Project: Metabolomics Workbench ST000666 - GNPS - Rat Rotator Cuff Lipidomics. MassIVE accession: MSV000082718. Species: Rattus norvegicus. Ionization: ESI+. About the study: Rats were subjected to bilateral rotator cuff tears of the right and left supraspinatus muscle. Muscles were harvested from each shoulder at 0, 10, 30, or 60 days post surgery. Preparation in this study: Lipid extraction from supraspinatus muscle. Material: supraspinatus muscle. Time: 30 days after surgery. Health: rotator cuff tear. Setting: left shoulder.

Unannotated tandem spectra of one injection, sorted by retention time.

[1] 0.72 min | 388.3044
strong (>30%): 388.3021
medium (5-30%): 59.0628 85.0290 195.0361 241.1294 241.1809 256.9756 277.0071 300.9896 313.2553 331.2667 332.1331 335.2922 346.0200 348.2874 349.2780 366.2996 371.3099
weak (<5%): 145.0484 261.2233 331.2481 348.3008

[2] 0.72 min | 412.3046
strong (>30%): 388.3065 412.3095
medium (5-30%): 175.0144 195.0368 241.1283 241.1426 300.9815 331.2654 335.2928 346.0233 348.2882 348.3006 349.2798 366.2957 388.2025 395.2409
weak (<5%): 59.0631 259.0019 262.0277 313.2609 317.2800 388.2662

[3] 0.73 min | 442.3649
strong (>30%): 59.0629 388.3058 412.3038 442.3613
medium (5-30%): 195.0344 241.1293 258.9865 275.0012 331.2698 346.0128 348.3005 349.2722 366.2974 388.0260 388.2804 395.2647
weak (<5%): 260.0495 262.0255 348.0177 353.3138 366.3297 412.0533

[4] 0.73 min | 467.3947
strong (>30%): 388.3118 412.3050 442.3679
medium (5-30%): 59.0634 195.0399 221.0276 241.1308 274.9992 331.2578 348.2980 349.2793 364.9983 366.3083 388.2791 409.3457 442.2800 442.2926 442.4014 467.3888
weak (<5%): 313.2607 388.2242 409.3233

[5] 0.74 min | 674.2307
strong (>30%): 614.1839 616.1790
medium (5-30%): 557.1646 672.1417 674.2332

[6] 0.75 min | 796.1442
strong (>30%): 616.1781 672.1427 714.1489
medium (5-30%): 610.1452 654.1275 656.1671 698.1847 736.1284 796.1382
weak (<5%): 537.1163 628.1533 642.1345 674.1683 754.1350

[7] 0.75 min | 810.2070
strong (>30%): 616.1781 810.2079
medium (5-30%): 672.1428 714.1542
weak (<5%): 610.1433 656.1663 736.1237 754.1341 796.1422

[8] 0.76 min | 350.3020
strong (>30%): 137.0455 138.0477 333.2796
medium (5-30%): 59.0655 135.1123 233.1873 249.2216 332.3011
weak (<5%): 67.0566 97.0320 98.0378 131.0851 133.0946 133.1032 151.0993 161.1305 165.1286 235.2025 263.2094 309.0128

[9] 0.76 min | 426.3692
strong (>30%): 370.2952
medium (5-30%): 59.0631 311.2201 426.3716
weak (<5%): 191.1804 352.3083

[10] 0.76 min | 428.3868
strong (>30%): 59.0636 370.2955
medium (5-30%): 136.0617 311.2253 426.2959 426.3749 428.3852
weak (<5%): 261.0364 272.9703 290.9857 335.2996 350.3078 352.3228 370.1922 387.0036 405.0130 426.2758

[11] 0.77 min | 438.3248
strong (>30%): 370.2969 428.3846 438.3249
medium (5-30%): 239.1507 272.9735 311.2200 345.0153 426.2960 426.3677
weak (<5%): 59.0626 136.0618 227.2126 347.0114 402.3385 405.0098 420.3446 421.3243 421.3528 428.0393 428.2021 428.2467 428.3156

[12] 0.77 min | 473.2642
strong (>30%): 59.0634 370.2964 438.3213 462.3276 473.2655
medium (5-30%): 336.9263 397.0379 426.3695 428.0274 428.0445 428.3779 438.1936 438.2524 462.3050
weak (<5%): 311.2205 352.1897 370.3203 402.3416 438.3735 444.2994 445.1204 462.2746
